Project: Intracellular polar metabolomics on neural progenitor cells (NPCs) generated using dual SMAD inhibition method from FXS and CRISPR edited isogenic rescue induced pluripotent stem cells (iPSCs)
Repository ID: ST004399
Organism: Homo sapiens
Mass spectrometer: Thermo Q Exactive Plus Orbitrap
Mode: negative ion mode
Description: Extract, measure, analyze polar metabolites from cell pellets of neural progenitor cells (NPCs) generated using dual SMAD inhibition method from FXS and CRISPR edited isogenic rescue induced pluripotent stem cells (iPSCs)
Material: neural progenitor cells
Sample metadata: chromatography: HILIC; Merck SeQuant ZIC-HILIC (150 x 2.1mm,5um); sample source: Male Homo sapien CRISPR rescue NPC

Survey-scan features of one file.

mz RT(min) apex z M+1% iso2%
126.027 5.66 1.2e5 - - -
335.068 5.66 1.1e5 - - -
237.118 5.66 4.9e5 - - -
498.176 5.66 4.8e5 - - -
237.061 5.66 2.3e5 - - -
277.071 5.66 1.3e5 - - -
80.964 5.68 6.4e5 - - -
237.133 5.68 1.6e5 - - -
446.127 5.70 9.0e4 - - -
449.183 5.71 8.4e4 - - -
147.067 5.73 8.0e5 - - -
93.008 5.73 6.4e5 - - -
162.066 5.73 5.7e5 - - -
202.073 5.73 4.8e5 - - -
119.024 5.73 4.6e5 - - -
146.071 5.73 4.6e5 - - -
160.051 5.73 4.1e5 - - -
184.062 5.73 3.8e5 - - -
183.067 5.73 3.5e5 - - -
133.040 5.73 3.4e5 - - -
200.093 5.73 3.2e5 - - -
156.056 5.73 2.8e5 - - -
89.013 5.73 2.7e5 - - -
133.059 5.73 2.6e5 - - -
200.057 5.73 2.0e5 - - -
205.159 5.73 1.5e5 - - -
188.093 5.73 1.1e5 - - -
237.136 5.73 9.5e4 - - -
237.211 5.73 3.8e5 - - -
411.156 5.73 1.0e5 - - -
121.040 5.75 7.7e5 - - -
150.066 5.75 6.2e5 - - -
124.050 5.75 5.4e5 - - -
108.019 5.75 4.3e5 - - -
146.035 5.75 4.2e5 - - -
110.035 5.75 4.1e5 - - -
173.082 5.75 3.8e5 - - -
99.019 5.75 3.6e5 - - -
114.018 5.75 3.3e5 - - -
76.003 5.75 3.1e5 - - -
135.055 5.75 2.8e5 - - -
94.003 5.75 2.7e5 - - -
134.071 5.75 2.4e5 - - -
108.055 5.75 2.4e5 - - -
96.055 5.75 2.2e5 - - -
138.030 5.75 2.1e5 - - -
123.019 5.75 1.8e5 - - -
110.043 5.75 1.7e5 - - -
128.029 5.75 1.4e5 - - -
115.014 5.75 1.4e5 - - -
237.047 5.75 1.2e5 - - -
137.046 5.75 9.4e4 - - -
136.998 5.75 7.0e4 - - -
297.244 5.75 7.7e4 - - -
146.045 5.77 8.0e5 - - -
80.964 5.77 6.7e5 - - -
177.077 5.77 3.8e5 - - -
427.103 5.77 3.6e5 - - -
236.971 5.77 2.8e5 - - -
190.073 5.77 2.5e5 - - -
111.055 5.77 2.2e5 - - -
203.093 5.77 1.9e5 - - -
178.061 5.77 1.6e5 - - -
212.074 5.77 1.3e5 - - -
155.035 5.77 1.3e5 - - -
117.045 5.77 1.1e5 - - -
337.017 5.77 7.9e4 - - -
252.100 5.78 1.4e5 - - -
241.217 5.78 8.1e4 - - -
348.123 5.78 7.3e4 - - -
417.156 5.78 7.2e4 - - -
94.976 5.80 1.5e5 - - -
189.003 5.80 1.5e5 - - -
146.024 5.80 1.1e5 - - -
516.223 5.80 8.4e4 - - -
269.212 5.80 7.2e4 - - -
411.108 5.80 3.2e5 1 21 -
425.172 5.80 2.0e5 1 20 -
514.149 5.80 8.2e4 - - -
203.082 5.82 7.3e5 - - -
133.051 5.82 5.4e5 - - -
100.039 5.82 2.7e5 - - -
165.077 5.82 2.1e5 - - -
164.082 5.82 2.0e5 - - -
437.171 5.82 1.8e5 - - -
140.045 5.82 1.2e5 - - -
141.066 5.82 1.1e5 - - -
203.057 5.82 9.8e4 - - -
238.107 5.82 9.6e4 - - -
138.055 5.82 8.9e4 - - -
137.071 5.82 8.8e4 - - -
161.008 5.82 8.4e4 - - -
428.134 5.82 1.0e5 - - -
302.052 5.82 9.6e4 - - -
315.069 5.82 8.9e4 - - -
384.145 5.84 2.0e5 - - -
148.062 5.84 1.2e5 - - -
282.252 5.84 7.9e4 - - -
549.014 5.85 1.0e5 - - -
330.167 5.85 9.3e4 - - -
126.018 5.87 6.8e5 - - -
579.208 5.87 2.6e5 - - -
79.956 5.87 2.2e5 - - -
221.060 5.87 1.1e5 - - -
237.055 5.87 7.0e4 - - -
441.166 5.87 2.0e5 1 17 -
302.001 5.87 8.5e4 - - -
106.980 5.89 4.4e5 - - -
187.072 5.89 4.2e5 - - -
155.082 5.89 1.2e5 - - -
504.189 5.89 7.6e4 - - -
336.057 5.89 7.4e4 - - -
580.211 5.90 6.9e4 - - -
96.976 5.91 7.6e5 - - -
104.034 5.91 5.0e5 - - -
218.103 5.91 1.6e5 - - -
174.022 5.91 9.2e4 - - -
74.992 5.91 7.7e4 - - -
154.959 5.91 7.5e4 - - -
70.028 5.94 1.9e5 - - -
173.056 5.94 1.5e5 - - -
171.138 5.94 1.5e5 - - -
171.102 5.94 1.2e5 - - -
114.935 5.94 1.1e5 - - -
72.044 5.94 7.1e4 - - -
124.990 5.96 7.5e5 - - -
338.073 5.96 7.5e5 - - -
248.973 5.96 6.1e5 - - -
320.011 5.96 5.7e5 1 10 11
199.072 5.96 5.4e5 - - -
84.044 5.96 4.5e5 - - -
320.062 5.96 3.3e5 - - -
176.001 5.96 2.5e5 - - -
567.012 5.96 1.8e5 1 26 18
94.992 5.96 1.5e5 - - -
117.037 5.96 1.3e5 - - -
458.182 5.96 1.2e5 - - -
147.042 5.96 1.2e5 - - -
157.086 5.96 9.8e4 - - -
172.969 5.96 7.4e4 - - -
133.051 5.99 7.1e5 - - -
116.024 5.99 2.4e5 - - -
155.035 5.99 1.3e5 - - -
158.035 5.99 1.3e5 - - -
126.055 5.99 9.8e4 - - -
121.003 5.99 8.4e4 - - -
266.116 5.99 8.0e4 - - -
168.049 5.99 7.6e4 - - -
189.040 6.01 2.8e5 - - -
406.127 6.01 2.5e5 1 16 -
135.030 6.01 1.8e5 - - -
211.073 6.01 1.4e5 - - -
167.057 6.01 1.1e5 - - -
339.076 6.01 1.0e5 - - -
142.040 6.01 8.8e4 - - -
299.066 6.01 7.4e4 - - -
93.045 6.01 7.3e4 - - -
397.989 6.03 4.4e5 1 19 12
203.067 6.03 3.4e5 - - -
146.039 6.03 2.0e5 - - -
315.081 6.03 9.9e4 - - -
167.034 6.03 9.5e4 - - -
242.078 6.06 4.4e5 1 10 -
139.039 6.06 9.6e4 - - -
185.111 6.06 8.9e4 - - -
168.027 6.06 7.8e4 - - -
146.052 6.08 1.5e5 - - -
135.030 6.11 1.6e5 - - -
100.984 6.11 1.2e5 - - -
94.991 6.13 1.4e5 - - -
155.045 6.13 1.3e5 - - -
195.905 6.15 7.4e4 - - -
116.927 6.18 3.9e5 - - -
339.200 6.18 2.4e5 - - -
161.008 6.18 1.1e5 - - -
108.995 6.20 5.1e5 - - -
113.034 6.20 3.4e5 - - -
135.030 6.20 1.7e5 - - -
94.003 6.20 1.6e5 - - -
153.030 6.20 1.2e5 - - -
98.035 6.20 1.1e5 - - -
127.075 6.20 9.0e4 - - -
149.035 6.20 7.9e4 - - -
154.061 6.20 7.7e4 - - -
140.045 6.20 7.2e4 - - -
243.062 6.21 4.8e5 - - -
133.051 6.23 5.1e5 - - -
157.024 6.23 3.5e5 - - -
166.050 6.23 7.6e4 - - -
108.032 6.23 7.5e4 - - -
252.088 6.23 7.1e4 - - -
313.931 6.23 7.0e4 - - -
79.956 6.25 1.6e5 - - -
196.062 6.25 1.2e5 - - -
136.990 6.25 1.1e5 - - -
248.080 6.25 9.6e4 - - -
193.090 6.25 9.5e4 - - -
233.078 6.25 8.9e4 - - -
132.867 6.25 8.1e4 - - -
217.072 6.25 7.9e4 - - -
